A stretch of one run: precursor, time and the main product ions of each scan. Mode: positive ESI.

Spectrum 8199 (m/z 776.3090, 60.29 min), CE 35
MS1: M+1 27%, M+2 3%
# top (> 70 %)
629.2921
# mid (10–30 %)
647.3605, 701.4101
# low (≤ 10 %)
646.4044, 757.3134

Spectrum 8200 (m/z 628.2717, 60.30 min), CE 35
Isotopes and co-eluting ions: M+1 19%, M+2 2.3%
# top (> 70 %)
481.2528
# mid (10–30 %)
421.3300, 499.2773, 553.3670
# low (≤ 10 %)
274.1528, 463.3119, 568.2991, 610.4115

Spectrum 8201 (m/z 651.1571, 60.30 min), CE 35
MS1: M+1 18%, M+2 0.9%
# top (> 70 %)
271.0925
# high (30–70 %)
519.1503
# low (≤ 10 %)
503.3767, 565.2327, 632.3380

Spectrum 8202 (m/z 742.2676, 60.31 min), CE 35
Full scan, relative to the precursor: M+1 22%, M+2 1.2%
# top (> 70 %)
567.2615, 613.3286
# high (30–70 %)
595.2960, 667.2863, 724.4299
# mid (10–30 %)
343.2704, 568.3342, 594.5772, 649.3066, 723.2933
# low (≤ 10 %)
433.3002, 523.4089, 572.2073, 577.3581, 612.4039, 705.1917, 706.1836

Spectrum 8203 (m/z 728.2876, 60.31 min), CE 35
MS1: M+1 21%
# top (> 70 %)
581.3126, 599.2795, 710.3748
# mid (10–30 %)
419.3323, 580.6219, 598.2516, 653.4587, 709.3951
# low (≤ 10 %)
496.2740, 582.3208

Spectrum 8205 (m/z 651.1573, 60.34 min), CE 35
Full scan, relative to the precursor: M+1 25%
# top (> 70 %)
271.1058
# high (30–70 %)
519.1476
# low (≤ 10 %)
433.2241, 565.2363, 632.3743

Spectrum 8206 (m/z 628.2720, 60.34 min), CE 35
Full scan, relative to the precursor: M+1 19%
# top (> 70 %)
481.2508
# mid (10–30 %)
421.2103, 499.1726, 553.2975
# low (≤ 10 %)
274.1736, 568.3137, 610.2393

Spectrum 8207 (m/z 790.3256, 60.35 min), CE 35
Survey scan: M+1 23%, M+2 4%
# top (> 70 %)
661.2042, 758.2119
# high (30–70 %)
611.3009, 629.3024, 643.3909, 715.4722
# mid (10–30 %)
433.2628, 579.3952, 593.3627, 625.3856, 683.3967, 740.4171, 772.4576
# low (≤ 10 %)
265.1309, 283.1183, 431.3354, 463.2991, 610.6885, 642.7145, 714.7068

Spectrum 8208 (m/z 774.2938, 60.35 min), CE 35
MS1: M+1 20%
# top (> 70 %)
627.3598, 756.4217
# high (30–70 %)
645.3998, 699.3652
# mid (10–30 %)
644.7880, 742.3525, 755.5414
# low (≤ 10 %)
542.1937

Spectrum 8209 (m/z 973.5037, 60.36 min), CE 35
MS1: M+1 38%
# top (> 70 %)
924.0988
# high (30–70 %)
553.4889, 595.5938, 876.1837, 887.3875, 923.3515, 929.4233, 955.4431

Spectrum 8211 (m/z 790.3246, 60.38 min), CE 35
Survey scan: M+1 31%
# top (> 70 %)
629.2491, 661.4023, 758.2684
# high (30–70 %)
611.1888, 643.4938, 715.3508
# mid (10–30 %)
433.2040, 579.2373, 593.3091, 625.3566, 660.7083, 683.4931, 740.3078, 772.4694
# low (≤ 10 %)
265.0792, 283.0838, 431.3528, 463.1870, 642.8325, 771.7065

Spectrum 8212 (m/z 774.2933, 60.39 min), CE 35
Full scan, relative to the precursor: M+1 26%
# top (> 70 %)
627.4413, 645.3617, 756.3977
# high (30–70 %)
699.4890
# mid (10–30 %)
626.7192, 644.7243, 738.3912, 742.2602, 755.3943
# low (≤ 10 %)
542.1104, 612.8975, 613.5436, 698.6705, 741.3532

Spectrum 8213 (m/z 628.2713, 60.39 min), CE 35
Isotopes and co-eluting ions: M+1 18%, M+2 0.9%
# top (> 70 %)
481.3387
# mid (10–30 %)
421.2736, 499.1718, 553.3639
# low (≤ 10 %)
274.1754, 610.2479

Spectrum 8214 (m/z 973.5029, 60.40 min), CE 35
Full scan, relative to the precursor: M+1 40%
# top (> 70 %)
876.5286
# high (30–70 %)
477.1851, 542.1337, 791.1415, 844.3194, 845.5130

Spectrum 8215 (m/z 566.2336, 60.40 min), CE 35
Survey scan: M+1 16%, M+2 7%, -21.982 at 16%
# top (> 70 %)
437.2643, 491.3080, 548.2309
# high (30–70 %)
271.0601, 386.3513
# mid (10–30 %)
272.1648, 419.2996, 433.1187, 434.1820, 463.3072, 549.2736
# low (≤ 10 %)
257.1442, 291.0834, 334.2592, 343.1722, 456.3644, 473.2535, 504.4057, 520.4012

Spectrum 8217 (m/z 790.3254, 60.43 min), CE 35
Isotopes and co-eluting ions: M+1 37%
# top (> 70 %)
629.3813, 661.3759, 715.3618, 758.3532
# high (30–70 %)
611.3447, 625.3326, 643.4158
# mid (10–30 %)
433.2750, 579.2408, 593.4010, 660.6045, 683.3379, 740.3360, 757.7366, 772.3987
# low (≤ 10 %)
265.1153, 283.1185, 311.2344, 431.2627, 449.3133, 463.2979, 594.3564, 610.6448, 628.6356, 642.5892, 697.3961, 771.7868

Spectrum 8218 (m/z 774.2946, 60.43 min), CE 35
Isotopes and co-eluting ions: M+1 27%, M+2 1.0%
# top (> 70 %)
645.3188, 756.3433
# high (30–70 %)
627.3754
# mid (10–30 %)
699.3206, 742.4836, 755.5822
# low (≤ 10 %)
613.3348, 626.7706, 644.2383, 738.3767, 741.7995

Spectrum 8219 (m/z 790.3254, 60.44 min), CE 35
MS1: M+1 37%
# top (> 70 %)
661.2342, 758.3223
# high (30–70 %)
611.2997, 629.2719, 643.3353, 715.3626
# mid (10–30 %)
433.2253, 579.3170, 593.3331, 625.3353, 630.3753, 662.3827, 716.4180, 740.3458, 759.3430, 772.3101
# low (≤ 10 %)
265.1498, 283.1632, 431.2173, 463.3178, 612.3309, 626.3652, 644.3901, 683.3826, 773.3395

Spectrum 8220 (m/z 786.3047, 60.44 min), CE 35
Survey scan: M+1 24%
# top (> 70 %)
657.2458
# high (30–70 %)
527.2789
# mid (10–30 %)
639.3487, 768.2966
# low (≤ 10 %)
274.1704, 513.3537, 582.4246, 711.3063

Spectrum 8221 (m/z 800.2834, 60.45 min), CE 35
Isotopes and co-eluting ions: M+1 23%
# top (> 70 %)
671.2675
# high (30–70 %)
596.1529, 653.2600
# mid (10–30 %)
578.1383, 670.5267, 725.4158, 782.4816
# low (≤ 10 %)
568.3036, 724.5903

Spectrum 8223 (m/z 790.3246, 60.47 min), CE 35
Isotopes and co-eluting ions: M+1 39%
# top (> 70 %)
661.2860, 758.2951
# high (30–70 %)
611.2551, 629.2876, 643.3137, 715.3835
# mid (10–30 %)
433.2627, 579.3196, 625.3885, 662.2644, 716.4507, 759.3242, 772.3125
# low (≤ 10 %)
265.1390, 283.0652, 431.2170, 463.2575, 593.3270, 612.3860, 626.4003, 630.3313, 644.4004, 683.4142, 740.3417

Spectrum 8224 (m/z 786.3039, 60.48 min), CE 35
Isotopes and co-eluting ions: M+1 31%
# top (> 70 %)
657.2600
# high (30–70 %)
527.2986
# mid (10–30 %)
768.4783
# low (≤ 10 %)
274.1482, 513.3278, 582.3360, 639.2455, 711.3693, 767.7700

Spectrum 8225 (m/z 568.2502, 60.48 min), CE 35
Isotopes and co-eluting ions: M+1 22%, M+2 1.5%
# top (> 70 %)
552.2699
# high (30–70 %)
551.2755
# mid (10–30 %)
243.1973, 422.3342, 423.2412, 441.2405
# low (≤ 10 %)
261.1860, 297.2889, 439.1657, 440.2473, 476.3993, 477.3464, 495.4077

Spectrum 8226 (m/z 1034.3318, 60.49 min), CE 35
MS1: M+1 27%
# top (> 70 %)
1016.3672
# high (30–70 %)
611.2117, 740.3463, 887.4213
# mid (10–30 %)
536.1626, 905.3547, 1015.5244
# low (≤ 10 %)
406.1575, 542.2119, 593.3610, 677.1350, 722.4009, 776.3230, 830.1951, 886.4674, 904.5996, 941.4292, 959.2109, 972.5844, 998.5618

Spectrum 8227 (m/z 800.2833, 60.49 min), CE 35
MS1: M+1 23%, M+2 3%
# top (> 70 %)
671.3625
# high (30–70 %)
596.2460, 653.3112
# mid (10–30 %)
670.3948, 782.3985
# low (≤ 10 %)
568.4117, 578.2484, 636.4185, 652.4166, 724.4774, 725.4400

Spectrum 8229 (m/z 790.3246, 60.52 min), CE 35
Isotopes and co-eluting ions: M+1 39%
# top (> 70 %)
661.2683, 758.3117
# high (30–70 %)
611.2573, 629.2763, 643.3099, 715.3704
# mid (10–30 %)
433.2601, 579.2955, 593.3886, 625.3688, 662.3709, 759.2741, 772.3007
# low (≤ 10 %)
265.0716, 283.0938, 431.2916, 463.2026, 612.2692, 630.4037, 644.4329, 683.3838, 716.4435, 740.3295

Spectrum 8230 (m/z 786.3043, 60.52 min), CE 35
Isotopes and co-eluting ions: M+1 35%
# top (> 70 %)
657.2518
# high (30–70 %)
527.3016
# mid (10–30 %)
768.3777
# low (≤ 10 %)
274.1494, 513.2759, 582.2759, 639.3555, 767.6462

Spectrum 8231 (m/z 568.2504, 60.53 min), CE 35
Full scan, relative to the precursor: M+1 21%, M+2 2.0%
# top (> 70 %)
550.3325
# mid (10–30 %)
421.3716, 439.2742, 549.5817
# low (≤ 10 %)
388.3147, 403.2472, 438.4904, 475.3429, 492.3640, 493.3493, 532.3929

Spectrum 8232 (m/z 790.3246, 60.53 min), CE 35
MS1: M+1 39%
# top (> 70 %)
662.2598, 759.2963
# high (30–70 %)
612.2545, 630.2912, 644.2964, 716.2933
# mid (10–30 %)
433.3121, 434.2841, 611.3824, 626.3483, 629.2827, 631.2763, 661.2513, 663.3386, 717.4089, 741.2938, 760.3351, 773.3151
# low (≤ 10 %)
283.0833, 580.3360, 594.3932, 613.3857, 625.4101, 643.2559, 645.3437, 684.3984, 742.3668, 774.4471

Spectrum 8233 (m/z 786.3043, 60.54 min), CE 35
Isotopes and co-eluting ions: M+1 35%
# top (> 70 %)
657.3286
# high (30–70 %)
527.2987
# mid (10–30 %)
528.3408, 658.4226, 768.3311
# low (≤ 10 %)
274.1324, 513.3735, 582.3046, 639.3536, 640.3289, 769.4509

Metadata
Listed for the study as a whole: Petroselinum crispum, blank sample
MS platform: LTQ-FT (Thermo Fisher Scientific)
This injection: treatment: cultivation shelf grown, 34S labeled; organism: Petroselinum crispum; tissue: root; cultivar: Paramount
Project: LC-MS analysis of parsley
Repository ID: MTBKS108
